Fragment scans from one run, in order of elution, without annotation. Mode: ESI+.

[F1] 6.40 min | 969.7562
Ion m/z:
969.7566,686.4889,685.4836,314.3091,313.3002,312.2973,311.2943,95.0871,89.0611,81.0712
Int.:
1.000,0.013,0.028,0.020,0.046,0.068,0.053,0.007,0.007,0.007

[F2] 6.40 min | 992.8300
Ion m/z:
992.8305,340.3287,339.3255,312.2975,311.2941,283.2628,95.0860
Int.:
0.039,0.172,0.692,0.291,1.000,0.052,0.043

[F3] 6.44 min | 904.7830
Ion m/z:
367.3565,340.3288,339.3255,312.2973,311.2941,297.2784,283.2628
Int.:
0.035,0.175,0.750,0.194,1.000,0.179,0.075

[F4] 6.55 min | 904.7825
Ion m/z:
904.7773,367.3567,340.3286,339.3253,312.2972,311.2939,297.2783,283.2629
Int.:
0.035,0.041,0.167,0.739,0.199,1.000,0.057,0.079

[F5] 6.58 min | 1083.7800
Ion m/z:
554.3924,553.3896,314.1894,313.1804,312.2977,311.2941,298.2822,297.2785,283.2681,98.9846
Int.:
0.260,0.798,0.093,0.713,0.268,1.000,0.289,0.949,0.079,0.249

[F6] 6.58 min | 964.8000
Ion m/z:
312.2974,311.2942,283.2631,105.0008
Int.:
0.211,1.000,0.030,0.132

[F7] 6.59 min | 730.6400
Ion m/z:
311.2937,283.2629,255.2318,201.2406,200.2372,98.9846
Int.:
0.078,0.302,0.040,0.153,1.000,0.070

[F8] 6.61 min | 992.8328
Ion m/z:
992.8342,367.3562,340.3287,339.3255,312.2974,311.2940,283.2628
Int.:
0.055,0.046,0.209,0.861,0.208,1.000,0.063

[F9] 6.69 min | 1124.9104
Ion m/z:
1124.9119,367.3567,340.3290,339.3254,312.2973,311.2940,297.2784,283.2625,95.0858,81.0706
Int.:
0.043,0.040,0.180,0.806,0.178,1.000,0.145,0.058,0.037,0.035

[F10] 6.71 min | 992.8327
Ion m/z:
992.8303,367.3565,340.3287,339.3254,312.2973,311.2940,283.2626,95.0859
Int.:
0.057,0.057,0.219,0.925,0.220,1.000,0.077,0.033

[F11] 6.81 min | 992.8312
Ion m/z:
992.8320,367.3564,340.3287,339.3254,312.2973,311.2940,283.2627
Int.:
0.049,0.071,0.230,0.922,0.215,1.000,0.092

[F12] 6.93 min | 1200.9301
Ion m/z:
312.2974,311.2940,284.2663,283.2628,95.0859,89.0602,81.0705
Int.:
0.182,0.956,0.168,1.000,0.035,0.036,0.032

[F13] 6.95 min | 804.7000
Ion m/z:
312.2974,311.2940,284.2662,283.2628,200.2369
Int.:
0.207,1.000,0.187,0.936,0.031

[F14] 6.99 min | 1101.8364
Ion m/z:
1101.8351,818.5706,817.5618,479.3245,313.3013,312.2969,311.2943,200.2404,117.0924,81.0714
Int.:
1.000,0.018,0.035,0.029,0.022,0.036,0.020,0.014,0.014,0.011

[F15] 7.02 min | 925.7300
Ion m/z:
925.7298,642.4731,641.4601,311.2985,117.0920,115.0766,109.1024,95.0868,87.0445,81.0713
Int.:
1.000,0.010,0.028,0.013,0.011,0.011,0.006,0.006,0.026,0.016

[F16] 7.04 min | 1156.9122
Ion m/z:
1156.9072,312.2972,311.2939,284.2661,283.2627,95.0858,89.0601
Int.:
0.036,0.217,0.942,0.181,1.000,0.032,0.032

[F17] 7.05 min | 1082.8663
Ion m/z:
1082.8629,340.3288,339.3257,325.3095,312.2974,311.2940,298.2817,297.2784,283.2629,98.9846
Int.:
0.049,0.049,0.073,0.089,0.232,1.000,0.167,0.887,0.118,0.092

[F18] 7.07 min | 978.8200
Ion m/z:
978.8238,340.3283,339.3257,326.3131,325.3097,312.2973,311.2940,297.2783,283.2626,95.0859
Int.:
0.047,0.036,0.097,0.170,0.907,0.228,1.000,0.112,0.073,0.053

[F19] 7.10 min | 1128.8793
Ion m/z:
312.2975,311.2940,284.2663,283.2628,255.2316
Int.:
0.032,0.155,0.166,1.000,0.150

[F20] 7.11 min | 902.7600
Ion m/z:
312.2974,311.2940,271.3188,270.3151,200.2371
Int.:
0.170,0.830,0.070,1.000,0.239

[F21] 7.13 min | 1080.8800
Ion m/z:
1080.8877,340.3287,339.3254,312.2975,311.2940,297.2785,283.2631,95.0860
Int.:
0.033,0.176,0.735,0.161,1.000,0.219,0.059,0.033

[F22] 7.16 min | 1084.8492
Ion m/z:
312.2974,311.2940,297.2781,284.2663,283.2628,255.2316
Int.:
0.050,0.159,0.041,0.195,1.000,0.114

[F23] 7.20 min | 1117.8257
Ion m/z:
1117.8306,833.5742,312.3015,311.2969,284.2712,145.1023,135.1180,95.0866,91.0556,81.0712
Int.:
1.000,0.011,0.013,0.021,0.010,0.009,0.008,0.014,0.009,0.014

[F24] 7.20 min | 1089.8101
Ion m/z:
1089.7990,834.5765,833.5704,479.3275,457.3490,284.2686,283.2669,200.2396,95.0864,81.0709
Int.:
1.000,0.015,0.012,0.011,0.011,0.011,0.012,0.023,0.013,0.011

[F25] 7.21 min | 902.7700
Ion m/z:
312.2973,311.2940,271.3186,270.3151,200.2371
Int.:
0.185,0.907,0.065,1.000,0.207

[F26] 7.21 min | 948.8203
Ion m/z:
948.8116,881.7005,340.3286,339.3253,312.2973,311.2939,297.2780,283.2623,95.0859
Int.:
0.046,0.038,0.191,0.813,0.181,1.000,0.146,0.068,0.037

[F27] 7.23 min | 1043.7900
Ion m/z:
1043.7932,313.3068,312.3038,311.2946,285.2736,284.2664,283.2628,173.1557,117.0924,98.9856
Int.:
1.000,0.038,0.082,0.135,0.042,0.173,0.255,0.040,0.052,0.077

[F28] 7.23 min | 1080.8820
Ion m/z:
1080.8885,367.3557,340.3288,339.3254,312.2973,311.2940,283.2626,95.0861
Int.:
0.056,0.044,0.197,0.906,0.214,1.000,0.055,0.036

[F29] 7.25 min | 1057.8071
Ion m/z:
1057.8091,774.5388,773.5360,313.3013,312.3032,311.2934,200.2371,98.9845,95.0868
Int.:
1.000,0.017,0.033,0.013,0.020,0.015,0.088,0.021,0.007

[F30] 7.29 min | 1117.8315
Ion m/z:
1117.8302,861.5975,834.5756,833.5773,312.3023,311.2986,284.2719,95.0864,81.0710,79.0551
Int.:
1.000,0.012,0.007,0.016,0.013,0.020,0.016,0.007,0.007,0.011

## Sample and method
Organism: Homo sapiens
MS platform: Q Exactive
Preparation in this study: Dry skin swabs extracted and analysed by LC-MS on a Q Exactive; injection and extraction blanks included.
Sample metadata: material: skin swab, left hip (dry swab); clinical group: post rupture; time: 18 days since placement
Data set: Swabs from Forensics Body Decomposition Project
